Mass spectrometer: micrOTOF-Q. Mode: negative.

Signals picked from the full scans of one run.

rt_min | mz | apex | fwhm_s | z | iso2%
19.01 | 578.861 | 2.5e2 | 2 | - | -
19.01 | 873.822 | 2.1e2 | 3 | - | -
19.01 | 868.804 | 1.8e2 | 2 | - | -
19.02 | 190.929 | 7.3e2 | 14 | - | -
19.02 | 258.919 | 7.0e2 | 3 | - | -
19.02 | 456.862 | 7.0e2 | 1 | - | -
19.02 | 524.852 | 6.7e2 | 2 | - | -
19.02 | 684.828 | 3.6e2 | 2 | - | -
19.02 | 580.844 | 3.5e2 | 3 | - | -
19.02 | 510.882 | 3.2e2 | 4 | - | -
19.02 | 518.863 | 3.1e2 | 3 | - | -
19.02 | 376.884 | 2.9e2 | 2 | - | -
19.02 | 538.897 | 2.9e2 | 2 | - | -
19.02 | 528.849 | 2.2e2 | 3 | - | -
19.02 | 648.842 | 3.5e2 | 3 | - | -
19.02 | 314.925 | 3.5e2 | 3 | - | -
19.02 | 970.799 | 2.0e2 | 2 | - | -
19.03 | 428.900 | 3.0e2 | 5 | - | -
19.03 | 134.866 | 2.5e2 | 2 | - | -
19.03 | 506.854 | 2.3e2 | 2 | - | -
19.03 | 512.863 | 4.9e2 | 3 | - | -
19.03 | 146.959 | 3.3e2 | 3 | - | -
19.03 | 160.975 | 1.8e2 | 3 | - | -
19.04 | 246.946 | 2.8e2 | 2 | - | -
19.05 | 178.976 | 8.2e2 | 4 | - | -
19.05 | 346.916 | 3.0e2 | 4 | - | -
19.06 | 344.934 | 1.9e2 | 3 | - | -
19.07 | 274.961 | 2.2e2 | 4 | - | -
19.07 | 260.931 | 3.1e2 | 2 | - | -
19.07 | 508.875 | 2.4e2 | 2 | - | -
19.08 | 440.888 | 4.6e2 | 2 | - | -
19.08 | 240.912 | 3.9e2 | 4 | - | -
19.08 | 371.904 | 2.9e2 | 3 | - | -
19.08 | 182.950 | 1.8e2 | 3 | - | -
19.08 | 362.939 | 7.8e2 | 7 | - | -
19.08 | 146.937 | 3.2e2 | 2 | - | -
19.08 | 207.971 | 2.0e2 | 4 | - | -
19.09 | 452.913 | 3.2e2 | 1 | - | -
19.09 | 443.869 | 3.2e2 | 2 | - | -
19.09 | 276.946 | 2.9e2 | 2 | - | -
19.10 | 145.932 | 4.7e2 | 6 | - | -
19.10 | 391.886 | 2.6e2 | 3 | - | -
19.10 | 365.889 | 2.0e2 | 5 | - | -
19.11 | 394.895 | 3.4e2 | 2 | - | -
19.11 | 582.887 | 3.2e2 | 2 | - | -
19.11 | 414.903 | 2.3e2 | 3 | - | -
19.11 | 398.878 | 2.7e2 | 4 | - | -
19.11 | 430.933 | 1.8e2 | 1 | - | -
19.12 | 520.911 | 2.6e2 | 5 | - | -
19.12 | 434.913 | 2.0e2 | 3 | - | -
19.13 | 360.908 | 2.7e2 | 4 | - | -
19.13 | 344.939 | 2.6e2 | 2 | - | -
19.14 | 239.904 | 6.9e2 | 1 | - | -
19.14 | 326.909 | 4.4e2 | 2 | - | -
19.14 | 424.905 | 2.6e2 | 2 | - | -
19.14 | 249.965 | 1.8e2 | 3 | - | -
19.15 | 452.922 | 5.6e2 | 7 | - | -
19.15 | 524.859 | 1.7e2 | 4 | - | -
19.15 | 394.895 | 4.7e2 | 2 | - | -
19.15 | 276.949 | 2.1e2 | 5 | - | -
19.15 | 317.952 | 1.7e2 | 3 | - | -
19.16 | 376.886 | 3.1e2 | 6 | - | -
19.16 | 530.879 | 1.6e2 | 1 | - | -
19.17 | 476.875 | 1.7e2 | 3 | - | -
19.17 | 379.922 | 1.6e2 | 3 | - | -
19.17 | 371.898 | 2.3e2 | 4 | - | -
19.18 | 514.894 | 3.4e2 | 4 | - | -
19.18 | 576.860 | 1.8e2 | 5 | - | -
19.19 | 508.881 | 3.4e2 | 6 | - | -
19.20 | 306.938 | 6.4e2 | 2 | - | -
19.20 | 146.942 | 3.6e2 | 2 | - | -
19.20 | 292.927 | 3.2e2 | 2 | - | -
19.20 | 482.899 | 1.7e2 | 2 | - | -
19.20 | 226.967 | 7.8e2 | 10 | - | -
19.20 | 326.903 | 4.4e2 | 3 | - | -
19.20 | 249.962 | 2.2e2 | 3 | - | -
19.21 | 428.889 | 2.6e2 | 4 | - | -
19.21 | 276.955 | 2.4e2 | 3 | - | -
19.21 | 240.914 | 3.9e2 | 7 | - | -
19.21 | 208.963 | 3.0e2 | 2 | - | -
19.21 | 528.826 | 1.9e2 | 7 | - | -
19.22 | 360.914 | 2.1e2 | 3 | - | -
19.22 | 178.975 | 4.9e2 | 2 | - | -
19.22 | 394.891 | 3.7e2 | 3 | - | -
19.22 | 228.961 | 2.7e2 | 3 | - | -
19.23 | 294.949 | 3.9e2 | 4 | - | -
19.23 | 408.885 | 2.3e2 | 4 | - | -
19.23 | 188.935 | 1.8e2 | 3 | - | -
19.23 | 256.957 | 6.2e2 | 2 | - | -
19.24 | 320.886 | 3.6e2 | 6 | - | -
19.24 | 344.936 | 2.2e2 | 3 | - | -
19.25 | 158.978 | 4.5e2 | 4 | - | -
19.25 | 194.905 | 2.5e2 | 3 | - | -
19.25 | 520.913 | 1.9e2 | 2 | - | -
19.25 | 130.969 | 3.4e2 | 4 | - | -
19.25 | 514.888 | 2.5e2 | 3 | - | -
19.25 | 114.992 | 1.8e2 | 9 | - | -
19.26 | 276.949 | 2.6e2 | 4 | - | -
19.26 | 508.877 | 2.5e2 | 7 | - | -
19.26 | 258.920 | 2.3e2 | 6 | - | -
19.27 | 292.931 | 3.7e2 | 3 | - | -
19.28 | 376.890 | 2.6e2 | 2 | - | -
19.29 | 190.930 | 5.9e2 | 2 | - | -
19.29 | 326.906 | 4.4e2 | 3 | - | -
19.29 | 330.881 | 1.9e2 | 2 | - | -
19.30 | 496.877 | 3.4e2 | 3 | - | -
19.30 | 285.911 | 3.2e2 | 3 | - | -
19.30 | 146.947 | 3.2e2 | 3 | - | -
19.30 | 394.890 | 5.3e2 | 1 | - | -
19.30 | 446.907 | 4.6e2 | 5 | - | -
19.31 | 178.978 | 4.7e2 | 5 | - | -
19.31 | 356.923 | 2.6e2 | 3 | - | -
19.31 | 178.974 | 5.2e2 | 6 | - | -
19.31 | 145.936 | 3.0e2 | 3 | - | -
19.31 | 344.941 | 2.2e2 | 3 | - | -
19.32 | 362.938 | 3.8e2 | 6 | - | -
19.32 | 582.886 | 3.1e2 | 4 | - | -
19.32 | 276.944 | 2.1e2 | 4 | - | -
19.32 | 208.958 | 1.8e2 | 2 | - | -
19.32 | 102.950 | 1.8e2 | 2 | - | -
19.32 | 376.883 | 1.8e2 | 2 | - | -
19.33 | 384.935 | 6.7e2 | 8 | - | -
19.33 | 226.965 | 5.3e2 | 3 | - | -
19.34 | 372.898 | 2.7e2 | 2 | - | -
19.34 | 145.930 | 4.0e2 | 6 | - | -
19.35 | 249.967 | 2.9e2 | 2 | - | -
19.35 | 596.837 | 2.0e2 | 2 | - | -
19.35 | 114.988 | 3.0e2 | 2 | - | -
19.35 | 308.905 | 2.7e2 | 4 | - | -
19.36 | 256.955 | 8.0e2 | 15 | - | -
19.36 | 306.938 | 6.8e2 | 9 | - | -
19.37 | 446.902 | 5.0e2 | 4 | - | -
19.37 | 276.946 | 2.2e2 | 6 | - | -
19.37 | 158.974 | 2.0e2 | 2 | - | -
19.39 | 240.910 | 6.5e2 | 17 | - | -
19.39 | 376.889 | 3.2e2 | 2 | - | -
19.40 | 180.975 | 6.7e2 | 18 | - | -
19.40 | 596.841 | 1.8e2 | 3 | - | -
19.41 | 344.934 | 2.7e2 | 5 | - | -
19.41 | 210.952 | 6.2e2 | 4 | - | -
19.41 | 190.933 | 4.1e2 | 2 | - | -
19.41 | 514.892 | 3.6e2 | 9 | - | -
19.41 | 356.918 | 2.2e2 | 2 | - | -
19.41 | 544.853 | 1.8e2 | 3 | - | -
19.42 | 288.931 | 4.1e2 | 2 | - | -
19.42 | 452.919 | 3.1e2 | 2 | - | -
19.43 | 460.839 | 2.2e2 | 3 | - | -
19.43 | 428.898 | 2.7e2 | 4 | - | -
19.44 | 190.928 | 6.3e2 | 3 | - | -
19.44 | 450.876 | 1.9e2 | 2 | - | -
19.44 | 208.964 | 2.8e2 | 2 | - | -
19.45 | 130.967 | 4.2e2 | 8 | - | -
19.45 | 294.958 | 3.1e2 | 2 | - | -
19.45 | 326.906 | 3.2e2 | 3 | - | -
19.46 | 316.950 | 7.8e2 | 3 | - | -
19.46 | 114.990 | 2.3e2 | 1 | - | -
19.46 | 446.911 | 2.2e2 | 2 | - | -
19.46 | 360.914 | 2.8e2 | 2 | - | -
19.46 | 292.929 | 2.4e2 | 2 | - | -
19.47 | 158.977 | 4.0e2 | 6 | - | -
19.47 | 276.950 | 3.8e2 | 5 | - | -
19.48 | 444.865 | 2.8e2 | 8 | - | -
19.48 | 414.907 | 2.0e2 | 2 | - | -
19.49 | 210.954 | 4.1e2 | 4 | - | -
19.49 | 394.891 | 3.2e2 | 3 | - | -
19.50 | 446.904 | 4.5e2 | 2 | - | -
19.50 | 288.939 | 2.9e2 | 4 | - | -
19.50 | 520.905 | 1.7e2 | 5 | - | -
19.50 | 288.936 | 4.2e2 | 3 | - | -
19.51 | 360.907 | 3.4e2 | 5 | - | -
19.51 | 294.953 | 3.1e2 | 5 | - | -
19.51 | 178.976 | 5.1e2 | 6 | - | -
19.51 | 384.932 | 4.4e2 | 3 | - | -
19.51 | 362.945 | 2.9e2 | 4 | - | -
19.52 | 372.900 | 2.9e2 | 4 | - | -
19.52 | 276.948 | 2.3e2 | 5 | - | -
19.52 | 296.952 | 1.8e2 | 3 | - | -
19.53 | 235.927 | 8.2e2 | 6 | - | -
19.53 | 289.887 | 2.6e2 | 4 | - | -
19.54 | 226.966 | 4.6e2 | 4 | - | -
19.54 | 114.990 | 2.2e2 | 4 | - | -
19.54 | 508.878 | 1.9e2 | 4 | - | -
19.54 | 460.843 | 1.8e2 | 3 | - | -
19.55 | 178.981 | 2.8e2 | 2 | - | -
19.55 | 240.914 | 3.8e2 | 4 | - | -
19.55 | 306.938 | 3.3e2 | 2 | - | -
19.56 | 210.950 | 6.5e2 | 1 | - | -
19.56 | 384.940 | 4.0e2 | 4 | - | -
19.56 | 512.864 | 2.5e2 | 3 | - | -
19.56 | 228.962 | 2.1e2 | 2 | - | -
19.58 | 518.868 | 2.1e2 | 2 | - | -
19.58 | 304.918 | 8.1e2 | 3 | - | -
19.58 | 384.931 | 3.7e2 | 3 | - | -
19.58 | 258.917 | 1.9e2 | 4 | - | -
19.59 | 452.922 | 3.6e2 | 3 | - | -
19.59 | 398.864 | 1.8e2 | 3 | - | -
19.60 | 130.969 | 3.8e2 | 3 | - | -
19.60 | 514.895 | 2.7e2 | 6 | - | -
19.61 | 240.911 | 5.3e2 | 7 | - | -
19.62 | 190.929 | 2.8e2 | 2 | - | -
19.62 | 239.906 | 5.0e2 | 7 | - | -
19.62 | 226.969 | 4.6e2 | 5 | - | -
19.63 | 206.975 | 6.2e2 | 7 | - | -
19.63 | 380.898 | 2.2e2 | 3 | - | -
19.63 | 304.915 | 7.4e2 | 5 | - | -
19.64 | 372.902 | 4.0e2 | 3 | - | -
19.65 | 344.935 | 2.7e2 | 2 | - | -
19.65 | 194.905 | 1.7e2 | 2 | - | -
19.67 | 508.875 | 1.7e2 | 2 | - | -
19.69 | 288.934 | 4.3e2 | 3 | - | -
19.69 | 210.949 | 4.0e2 | 3 | - | -
19.69 | 582.884 | 2.4e2 | 3 | - | -
19.70 | 130.968 | 3.4e2 | 3 | - | -
19.70 | 356.915 | 3.3e2 | 1 | - | -
19.71 | 243.945 | 2.0e2 | 2 | - | -
19.71 | 428.902 | 1.9e2 | 6 | - | -
19.72 | 158.980 | 3.2e2 | 3 | - | -
19.72 | 145.933 | 3.2e2 | 3 | - | -
19.73 | 304.915 | 6.2e2 | 3 | - | -
19.73 | 210.952 | 5.5e2 | 4 | - | -
19.73 | 145.930 | 2.0e2 | 4 | - | -
19.74 | 194.908 | 2.5e2 | 4 | - | -
19.74 | 394.897 | 1.6e2 | 4 | - | -
19.74 | 378.914 | 8.2e2 | 4 | - | -
19.74 | 206.972 | 5.9e2 | 8 | - | -
19.74 | 398.873 | 2.5e2 | 3 | - | -
19.74 | 444.870 | 2.3e2 | 4 | - | -
19.75 | 356.930 | 1.8e2 | 3 | - | -
19.76 | 496.886 | 1.9e2 | 2 | - | -
19.76 | 384.939 | 4.0e2 | 5 | - | -
19.77 | 452.921 | 3.4e2 | 6 | - | -
19.77 | 292.929 | 2.7e2 | 2 | - | -
19.78 | 235.928 | 6.4e2 | 12 | - | -
19.78 | 508.870 | 2.1e2 | 3 | - | -
19.79 | 378.914 | 7.9e2 | 1 | - | -
19.79 | 306.933 | 5.1e2 | 4 | - | -
19.79 | 375.887 | 1.6e2 | 1 | - | -
19.80 | 158.978 | 3.6e2 | 4 | - | -
19.80 | 428.889 | 3.2e2 | 5 | - | -
19.80 | 372.895 | 2.0e2 | 3 | - | -
19.81 | 384.934 | 4.1e2 | 8 | - | -
19.81 | 239.901 | 5.1e2 | 2 | - | -
19.81 | 178.976 | 2.9e2 | 3 | - | -
19.82 | 206.975 | 6.2e2 | 10 | - | -
19.82 | 146.945 | 3.0e2 | 3 | - | -
19.82 | 145.933 | 2.9e2 | 5 | - | -
19.82 | 360.908 | 2.4e2 | 2 | - | -
19.82 | 289.887 | 2.4e2 | 2 | - | -
19.82 | 210.952 | 4.6e2 | 4 | - | -
19.82 | 240.911 | 3.1e2 | 4 | - | -
19.82 | 258.920 | 2.8e2 | 3 | - | -
19.82 | 294.952 | 2.8e2 | 2 | - | -
19.83 | 378.922 | 6.1e2 | 3 | - | -
19.83 | 394.896 | 2.3e2 | 3 | - | -
19.85 | 580.842 | 2.7e2 | 3 | - | -
19.87 | 320.889 | 2.4e2 | 3 | - | -
19.87 | 398.867 | 1.7e2 | 5 | - | -
19.87 | 512.856 | 1.7e2 | 3 | - | -
19.88 | 256.955 | 4.9e2 | 8 | - | -
19.88 | 306.935 | 2.9e2 | 3 | - | -
19.88 | 289.884 | 1.9e2 | 2 | - | -
19.89 | 444.864 | 2.2e2 | 4 | - | -
19.90 | 362.940 | 2.2e2 | 3 | - | -
19.90 | 372.901 | 2.8e2 | 5 | - | -
19.91 | 428.895 | 3.0e2 | 5 | - | -
19.91 | 276.947 | 3.7e2 | 3 | - | -
19.92 | 310.929 | 8.2e2 | 2 | - | -
19.92 | 239.904 | 4.3e2 | 4 | - | -
19.93 | 226.965 | 3.3e2 | 3 | - | -
19.93 | 288.933 | 3.2e2 | 2 | - | -
19.93 | 344.940 | 2.3e2 | 3 | - | -
19.94 | 360.912 | 3.2e2 | 2 | - | -
19.94 | 190.933 | 2.8e2 | 3 | - | -
19.95 | 235.928 | 6.1e2 | 2 | - | -
19.95 | 384.937 | 5.3e2 | 4 | - | -
19.96 | 258.917 | 1.7e2 | 2 | - | -
19.99 | 294.954 | 2.9e2 | 3 | - | -
